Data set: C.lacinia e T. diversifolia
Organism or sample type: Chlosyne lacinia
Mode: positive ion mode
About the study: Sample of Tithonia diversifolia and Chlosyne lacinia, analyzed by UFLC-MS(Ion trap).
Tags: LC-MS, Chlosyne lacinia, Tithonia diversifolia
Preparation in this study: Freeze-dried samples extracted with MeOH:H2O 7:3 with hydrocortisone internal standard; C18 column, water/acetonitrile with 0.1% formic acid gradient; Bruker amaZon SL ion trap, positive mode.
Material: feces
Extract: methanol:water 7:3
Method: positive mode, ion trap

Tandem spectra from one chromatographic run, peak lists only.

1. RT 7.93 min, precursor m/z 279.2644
{"m_z": [145.117,149.175,173.177,201.141,204.896,205.149,219.102,233.269,251.273,261.196], "h": [37,999,33,219,195,295,983,23,23,35]}

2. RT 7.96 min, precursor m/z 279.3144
{"m_z": [149.109,201.097,204.124,204.871,205.164,219.153,233.210,260.221,261.242,263.230], "h": [999,149,22,170,412,773,32,160,25,30]}

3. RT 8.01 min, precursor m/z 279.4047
{"m_z": [149.099,167.179,173.180,191.126,201.106,205.137,219.138,220.094,223.211,243.175], "h": [999,33,37,59,146,412,924,33,50,51]}

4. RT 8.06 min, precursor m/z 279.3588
{"m_z": [149.145,165.179,191.118,201.123,205.119,219.153,223.164,261.195], "h": [999,44,51,157,426,972,25,38]}

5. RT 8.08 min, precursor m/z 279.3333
{"m_z": [149.110,167.101,201.176,204.056,205.124,219.137,261.261], "h": [757,45,242,86,448,999,84]}

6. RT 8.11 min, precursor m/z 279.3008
{"m_z": [105.117,149.129,165.085,181.117,191.140,201.190,204.773,205.150,219.106,235.117], "h": [27,999,24,31,41,217,44,284,879,25]}

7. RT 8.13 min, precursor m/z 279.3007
{"m_z": [149.143,191.050,201.126,205.140,219.144,220.023,233.117,237.180,260.117,261.232], "h": [891,32,200,509,999,26,24,32,27,82]}

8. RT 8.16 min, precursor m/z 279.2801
{"m_z": [145.120,149.115,159.188,181.124,201.061,205.113,219.150,223.133,233.117,261.272], "h": [43,999,40,51,235,742,889,25,48,26]}

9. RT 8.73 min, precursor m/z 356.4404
{"m_z": [139.175,153.184,173.135,175.220,209.186,217.224,235.239,267.238,310.164,339.232], "h": [47,285,39,525,32,541,999,191,30,531]}

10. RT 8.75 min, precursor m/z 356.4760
{"m_z": [175.220,217.252,218.199,233.196,235.243,267.218,269.089,296.244,320.351,339.221], "h": [581,697,54,94,999,312,53,110,55,617]}

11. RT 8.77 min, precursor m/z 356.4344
{"m_z": [122.166,139.176,217.212,233.218,235.256,251.238,267.206,269.234,338.202,339.225], "h": [43,66,570,55,999,57,254,89,80,647]}

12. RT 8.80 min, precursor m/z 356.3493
{"m_z": [122.164,199.238,217.258,235.235,251.222,267.185,269.230,296.303,338.258,339.225], "h": [90,137,945,999,85,576,222,131,121,781]}

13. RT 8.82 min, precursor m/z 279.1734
{"m_z": [149.135,201.072,205.105,215.117,219.123,225.179,232.148,234.117,243.135,245.305], "h": [876,128,606,34,999,46,65,35,41,40]}

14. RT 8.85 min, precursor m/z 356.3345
{"m_z": [153.138,199.254,207.235,217.234,233.211,235.255,251.272,267.196,338.226,339.232], "h": [242,141,72,761,107,999,72,499,64,642]}

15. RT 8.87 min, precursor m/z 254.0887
{"m_z": [120.997,147.179,149.164,189.218,207.261,207.968,223.211,235.222,236.211,237.290], "h": [52,34,999,79,62,34,29,161,279,38]}

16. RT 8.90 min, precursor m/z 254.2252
{"m_z": [107.060,110.898,131.165,161.179,190.213,208.198,218.273,235.279,236.235,237.255], "h": [172,260,487,175,157,775,221,523,999,941]}

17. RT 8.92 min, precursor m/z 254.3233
{"m_z": [189.151,208.243,217.148,235.287,236.243,237.184], "h": [137,169,92,422,999,394]}

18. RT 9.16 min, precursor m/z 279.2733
{"m_z": [149.126,165.205,191.140,201.126,205.141,219.143,223.153,260.914,261.213], "h": [999,102,40,110,282,587,38,35,102]}

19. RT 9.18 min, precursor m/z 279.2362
{"m_z": [149.116,165.141,191.117,201.175,205.150,219.113,223.231,232.118,260.148,261.287], "h": [999,92,37,52,369,656,123,54,37,54]}

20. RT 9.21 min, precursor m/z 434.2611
{"m_z": [159.053,167.214,175.211,201.177,287.226,293.157,311.268,329.263,393.213,417.269], "h": [504,999,308,773,250,278,345,295,251,245]}

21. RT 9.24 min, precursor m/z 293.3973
{"m_z": [149.110,150.145,171.180,173.184,187.210,205.058,215.247,219.093,261.277,275.256], "h": [181,39,45,109,161,131,399,93,69,999]}

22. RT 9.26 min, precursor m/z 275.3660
{"m_z": [157.147,159.153,161.117,169.191,171.158,173.160,187.212,215.202,233.219,257.224], "h": [113,490,101,121,178,473,988,999,113,252]}

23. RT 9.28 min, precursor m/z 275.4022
{"m_z": [121.134,129.118,131.169,145.186,187.204,197.209,215.190,217.258,239.242,247.211], "h": [96,162,813,406,456,398,999,165,156,129]}

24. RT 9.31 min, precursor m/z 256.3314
{"m_z": [139.180,177.116,210.212,221.278,238.209,239.181], "h": [58,36,486,161,999,75]}

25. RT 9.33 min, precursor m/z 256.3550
{"m_z": [123.937,151.149,181.179,210.192,219.204,221.179,237.207,238.198,239.246], "h": [25,328,24,224,75,127,99,999,69]}

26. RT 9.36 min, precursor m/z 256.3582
{"m_z": [150.844,151.199,210.226,238.175,239.167], "h": [103,240,131,999,135]}

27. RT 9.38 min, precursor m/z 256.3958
{"m_z": [151.153,210.163,238.148,239.205], "h": [122,311,999,328]}

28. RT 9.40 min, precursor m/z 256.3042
{"m_z": [150.117,151.166,178.148,219.273,238.102,239.165], "h": [443,292,328,265,999,368]}

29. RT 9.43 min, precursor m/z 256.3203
{"m_z": [81.279,88.220,106.177,123.235,210.211,238.155,238.334,239.208], "h": [185,32,622,999,119,370,138,29]}

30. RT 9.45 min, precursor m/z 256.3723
{"m_z": [151.165,210.202,238.210,239.195], "h": [908,306,999,265]}

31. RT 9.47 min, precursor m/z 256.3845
{"m_z": [151.094,197.086,210.179,238.148,239.165], "h": [185,243,93,999,170]}

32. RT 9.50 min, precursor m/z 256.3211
{"m_z": [151.200,177.117,210.214,227.242,238.239], "h": [893,124,119,30,999]}

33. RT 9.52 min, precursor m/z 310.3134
{"m_z": [107.117,121.117,159.179,161.171,196.242,223.211,228.117,264.260,273.242,292.303], "h": [207,117,115,999,496,143,138,388,196,315]}

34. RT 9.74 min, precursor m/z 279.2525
{"m_z": [149.115,201.214,205.148,219.111,223.242,241.748,249.242,261.259], "h": [999,181,729,923,115,45,28,32]}

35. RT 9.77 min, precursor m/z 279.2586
{"m_z": [149.113,165.117,187.211,191.210,201.112,205.206,219.132,246.054], "h": [999,37,22,24,162,215,895,22]}

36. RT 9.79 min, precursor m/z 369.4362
{"m_z": [175.194,199.224,201.202,203.193,217.218,219.163,227.179,245.213,263.198,281.230], "h": [124,432,308,237,442,134,299,969,990,999]}

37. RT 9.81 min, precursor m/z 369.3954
{"m_z": [171.146,199.188,201.196,203.185,217.230,219.196,227.204,245.211,263.195,281.172], "h": [179,292,252,162,418,157,380,955,999,996]}

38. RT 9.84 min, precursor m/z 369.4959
{"m_z": [175.205,199.170,201.230,217.183,219.189,227.150,235.240,245.188,263.192,281.206], "h": [106,292,128,414,104,284,105,683,999,682]}

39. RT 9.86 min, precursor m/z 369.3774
{"m_z": [189.179,199.142,201.189,203.180,217.191,219.180,227.183,245.202,263.204,281.211], "h": [100,327,151,152,442,146,234,600,999,844]}

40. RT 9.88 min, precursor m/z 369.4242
{"m_z": [185.207,199.182,201.189,203.167,217.212,219.256,227.198,245.194,263.192,281.197], "h": [104,229,193,213,371,135,256,821,999,982]}

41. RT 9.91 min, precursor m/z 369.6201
{"m_z": [173.174,191.185,199.169,201.176,203.179,217.192,227.158,245.180,263.195,281.253], "h": [152,116,137,145,147,242,342,493,735,999]}

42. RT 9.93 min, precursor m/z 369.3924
{"m_z": [171.194,173.124,199.245,217.224,219.191,227.188,235.167,245.155,263.216,281.197], "h": [143,212,448,579,161,395,171,971,999,935]}

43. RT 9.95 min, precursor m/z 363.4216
{"m_z": [221.239,223.231,249.259,267.281,281.240,291.266,297.202,309.270,327.259,345.273], "h": [210,188,234,385,324,268,242,903,999,320]}

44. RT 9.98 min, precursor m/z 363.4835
{"m_z": [223.245,267.261,269.231,279.207,281.278,291.227,297.222,309.284,327.259,345.274], "h": [214,454,296,193,239,275,287,771,999,328]}

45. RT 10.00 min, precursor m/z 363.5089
{"m_z": [199.165,251.199,267.208,269.278,281.263,291.212,297.244,309.225,327.280,345.316], "h": [213,335,674,294,352,349,199,688,999,474]}

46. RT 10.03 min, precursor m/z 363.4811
{"m_z": [249.237,253.200,267.253,269.245,279.260,291.217,297.268,309.269,327.265,345.307], "h": [242,154,423,257,157,398,341,819,999,531]}

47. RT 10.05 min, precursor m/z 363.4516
{"m_z": [171.184,241.252,267.235,269.250,281.194,291.229,297.219,309.261,327.243,345.287], "h": [247,236,297,352,480,281,605,999,676,451]}

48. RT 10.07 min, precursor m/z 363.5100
{"m_z": [209.213,225.224,267.276,281.253,285.222,291.231,297.274,309.232,327.290,345.307], "h": [240,180,350,353,193,313,189,518,999,301]}

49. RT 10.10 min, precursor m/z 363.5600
{"m_z": [225.245,249.226,263.246,267.262,279.336,281.231,291.337,309.286,327.249,345.285], "h": [249,309,236,342,169,417,326,849,999,472]}

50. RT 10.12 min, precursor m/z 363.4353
{"m_z": [241.261,249.221,251.158,267.273,281.220,291.217,297.271,309.269,327.264,345.327], "h": [254,239,230,292,441,258,285,999,739,485]}

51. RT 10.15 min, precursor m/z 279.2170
{"m_z": [149.135,173.117,201.189,205.112,205.258,218.179,219.138,223.054,260.186,261.309], "h": [663,22,164,296,24,23,999,28,35,25]}

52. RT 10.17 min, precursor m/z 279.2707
{"m_z": [149.115,169.148,191.157,201.081,205.148,219.112,223.190,230.086,261.168], "h": [999,27,31,48,424,973,29,21,54]}

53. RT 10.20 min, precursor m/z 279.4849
{"m_z": [149.130,187.154,201.051,205.139,215.162,219.145,221.148,223.144,243.137,261.204], "h": [855,34,141,339,63,999,38,57,56,51]}

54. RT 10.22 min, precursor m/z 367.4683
{"m_z": [167.135,187.169,197.168,215.147,225.139,233.178,243.187,261.206,279.196,349.282], "h": [259,162,236,427,349,188,704,999,421,222]}

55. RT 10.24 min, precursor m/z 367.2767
{"m_z": [167.216,187.195,197.146,201.177,215.164,225.170,233.208,243.161,261.169,279.196], "h": [167,229,230,154,597,259,253,704,999,412]}

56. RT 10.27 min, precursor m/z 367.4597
{"m_z": [167.136,197.201,201.195,215.188,225.161,233.175,243.174,261.188,279.185,331.210], "h": [283,138,173,575,161,197,818,999,411,112]}

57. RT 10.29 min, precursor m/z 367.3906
{"m_z": [167.101,197.122,201.191,215.181,225.196,233.189,243.150,261.173,279.210,349.286], "h": [120,158,178,438,261,153,794,999,332,120]}

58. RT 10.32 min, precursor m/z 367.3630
{"m_z": [167.149,187.233,197.198,201.175,215.191,233.172,243.168,261.205,279.178,349.194], "h": [190,172,254,168,587,232,674,999,537,145]}

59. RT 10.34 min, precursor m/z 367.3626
{"m_z": [167.169,179.188,187.159,197.164,215.217,225.164,233.212,243.174,261.204,279.214], "h": [251,175,202,307,681,200,212,876,999,599]}

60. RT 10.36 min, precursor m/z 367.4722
{"m_z": [167.180,189.187,197.219,199.163,201.146,215.185,233.225,243.180,261.182,279.208], "h": [302,170,257,217,258,507,254,999,926,370]}

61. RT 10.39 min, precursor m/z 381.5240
{"m_z": [159.159,201.247,203.260,215.160,219.257,225.148,243.166,261.162,297.210,363.285], "h": [141,999,692,99,388,93,220,156,57,87]}

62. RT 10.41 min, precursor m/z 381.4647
{"m_z": [173.171,183.200,199.235,200.124,201.239,215.204,243.169,261.138,345.306,363.254], "h": [51,55,80,55,999,105,243,112,56,114]}

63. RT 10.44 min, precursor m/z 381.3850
{"m_z": [147.176,173.180,181.219,187.105,201.249,203.253,215.256,219.254,243.210,363.250], "h": [300,136,157,116,999,487,166,189,187,107]}

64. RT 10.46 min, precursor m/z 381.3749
{"m_z": [145.185,161.190,181.223,201.252,203.251,215.183,219.232,225.159,243.176,261.248], "h": [260,266,155,999,572,176,410,151,272,206]}

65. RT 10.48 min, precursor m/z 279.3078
{"m_z": [145.117,149.129,159.086,167.182,177.179,201.140,205.112,219.116,243.250,261.304], "h": [38,999,36,76,66,326,418,807,49,65]}

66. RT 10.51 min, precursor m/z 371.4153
{"m_z": [147.161,191.246,223.180,241.232,259.224,267.179,287.291,317.242,341.232,355.108], "h": [999,55,51,220,362,50,88,36,55,59]}

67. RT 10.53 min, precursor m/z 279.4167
{"m_z": [149.089,167.116,190.242,201.110,205.158,217.191,219.140,223.133,261.212], "h": [485,25,23,97,357,108,999,51,109]}

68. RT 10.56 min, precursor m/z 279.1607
{"m_z": [149.117,191.052,201.170,205.162,217.239,219.134,223.273,235.242,253.244,261.090], "h": [684,48,88,306,41,999,31,48,25,30]}

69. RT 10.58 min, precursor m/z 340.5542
{"m_z": [189.239,199.245,217.221,235.257,304.237,322.268], "h": [108,27,175,20,36,999]}

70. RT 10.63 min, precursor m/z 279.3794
{"m_z": [149.109,177.093,187.202,201.090,201.232,205.103,215.179,219.133,223.158,261.186], "h": [739,35,50,174,36,212,29,999,93,53]}

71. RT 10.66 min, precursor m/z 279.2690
{"m_z": [149.122,171.211,177.117,201.155,205.193,219.133,223.161,225.182,243.113,261.224], "h": [705,52,23,73,215,999,41,56,41,69]}

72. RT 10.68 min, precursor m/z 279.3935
{"m_z": [149.128,187.211,190.994,201.140,205.157,219.117,223.179,238.148,261.199,262.304], "h": [661,47,36,115,155,999,25,33,83,36]}

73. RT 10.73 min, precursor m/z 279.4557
{"m_z": [149.123,175.148,187.238,191.128,201.053,205.143,219.143,223.086,233.273,261.292], "h": [665,31,27,27,56,248,999,21,21,74]}

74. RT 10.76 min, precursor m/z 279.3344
{"m_z": [149.104,161.211,173.153,191.166,201.184,205.191,219.114,237.211,243.170,261.071], "h": [548,35,43,78,143,408,999,37,49,28]}

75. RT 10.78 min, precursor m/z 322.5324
{"m_z": [121.154,133.173,159.169,161.177,199.240,217.236,235.224,240.179,276.226,304.313], "h": [22,100,77,145,368,999,114,27,94,65]}

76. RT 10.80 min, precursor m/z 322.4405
{"m_z": [133.113,143.146,159.178,189.223,199.242,217.242,235.241,240.177,276.260,304.201], "h": [60,44,59,999,302,873,123,24,53,132]}

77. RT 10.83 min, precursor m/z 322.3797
{"m_z": [147.191,161.204,189.244,199.209,217.228,218.179,235.250,240.242,276.251,304.258], "h": [55,68,999,346,692,30,77,68,66,52]}

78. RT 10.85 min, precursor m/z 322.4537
{"m_z": [159.807,175.209,217.225,235.235,242.148,276.265,304.271], "h": [36,77,999,136,35,87,44]}

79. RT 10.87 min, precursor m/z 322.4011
{"m_z": [133.158,157.116,162.211,188.867,199.255,217.232,235.218,240.219,276.297,304.198], "h": [41,70,40,30,414,999,152,64,122,92]}

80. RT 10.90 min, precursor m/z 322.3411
{"m_z": [147.154,157.181,161.181,199.221,217.218,226.217,235.239,276.200,304.243,305.148], "h": [84,46,96,299,999,87,240,105,113,48]}

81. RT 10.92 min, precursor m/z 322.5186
{"m_z": [105.119,157.127,189.240,199.235,217.224,226.242,235.228,240.174,304.241], "h": [22,56,987,318,999,42,240,46,106]}

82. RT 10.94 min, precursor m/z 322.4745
{"m_z": [159.195,167.180,199.203,217.254,226.192,235.280,240.142,252.180,276.211,304.236], "h": [251,69,265,999,55,280,130,33,53,110]}

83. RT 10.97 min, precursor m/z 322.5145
{"m_z": [135.159,157.169,159.173,161.192,175.193,189.239,199.242,217.210,235.246,304.223], "h": [45,104,93,113,126,829,319,999,292,85]}

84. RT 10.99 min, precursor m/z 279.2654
{"m_z": [143.054,149.113,199.211,201.105,205.178,219.111,222.211,249.273,263.180], "h": [49,577,30,108,322,999,38,34,80]}

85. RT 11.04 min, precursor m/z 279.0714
{"m_z": [149.106,189.230,190.209,199.199,201.117,205.168,217.275,219.143,221.211,276.149], "h": [745,211,78,121,170,139,234,999,75,112]}

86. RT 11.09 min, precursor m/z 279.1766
{"m_z": [149.127,189.237,199.125,201.097,204.906,205.182,217.211,218.156,219.155,261.234], "h": [615,236,47,273,64,328,202,126,999,160]}

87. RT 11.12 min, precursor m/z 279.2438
{"m_z": [149.125,189.210,191.211,199.154,201.105,205.101,217.271,219.127,242.117,261.320], "h": [999,311,45,137,178,207,112,892,60,152]}

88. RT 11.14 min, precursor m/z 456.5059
{"m_z": [147.159,149.174,167.160,169.095,195.122,259.227,277.220,329.805,420.956,421.294], "h": [83,128,173,102,132,999,131,98,84,742]}

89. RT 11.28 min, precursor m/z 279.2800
{"m_z": [149.115,201.135,204.168,205.103,219.139,221.179,233.179], "h": [999,99,75,332,969,47,61]}

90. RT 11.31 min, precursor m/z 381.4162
{"m_z": [187.206,197.115,199.250,201.195,215.196,219.237,225.136,243.171,261.182,275.198], "h": [208,270,266,280,351,344,234,983,999,300]}

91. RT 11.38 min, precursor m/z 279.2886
{"m_z": [149.112,164.179,190.117,191.117,201.157,205.132,219.116,232.148,237.148,261.281], "h": [802,45,39,38,170,380,999,59,34,39]}

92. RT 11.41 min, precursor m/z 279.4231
{"m_z": [137.086,149.129,167.023,171.117,201.138,205.098,219.133,261.249], "h": [26,826,21,32,311,516,999,119]}

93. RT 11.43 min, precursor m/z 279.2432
{"m_z": [149.097,177.023,191.203,201.150,204.210,205.135,219.126,223.236,260.154], "h": [677,21,45,140,39,432,999,46,47]}

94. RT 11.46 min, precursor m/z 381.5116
{"m_z": [181.192,197.164,199.142,201.255,215.189,225.148,243.158,261.190,275.125,293.053], "h": [250,316,138,485,999,196,908,602,289,139]}

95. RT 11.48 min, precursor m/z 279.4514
{"m_z": [149.106,167.216,191.086,200.148,201.130,205.156,207.117,219.180,223.085,251.117], "h": [778,35,34,41,261,366,20,999,50,28]}

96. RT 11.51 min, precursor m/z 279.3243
{"m_z": [149.135,181.148,191.023,201.114,204.211,205.092,219.129,243.264,261.249,262.273], "h": [999,47,44,356,91,481,809,100,208,37]}

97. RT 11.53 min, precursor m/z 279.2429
{"m_z": [149.103,181.086,186.211,201.166,205.145,219.131,220.865,223.156,261.263,262.210], "h": [846,32,29,169,383,999,38,99,75,25]}

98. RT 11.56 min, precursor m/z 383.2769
{"m_z": [199.186,203.188,217.176,221.177,227.216,244.128,245.172,263.171,281.202,365.376], "h": [410,614,233,172,160,176,660,632,999,157]}

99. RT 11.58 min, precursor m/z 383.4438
{"m_z": [175.184,189.172,199.164,217.239,219.184,227.175,245.235,263.223,281.211,365.343], "h": [96,96,254,193,155,222,403,582,999,141]}

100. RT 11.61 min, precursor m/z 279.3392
{"m_z": [149.119,191.184,201.185,205.165,215.179,219.129,243.133,261.173,262.305], "h": [597,33,203,383,93,999,42,44,43]}
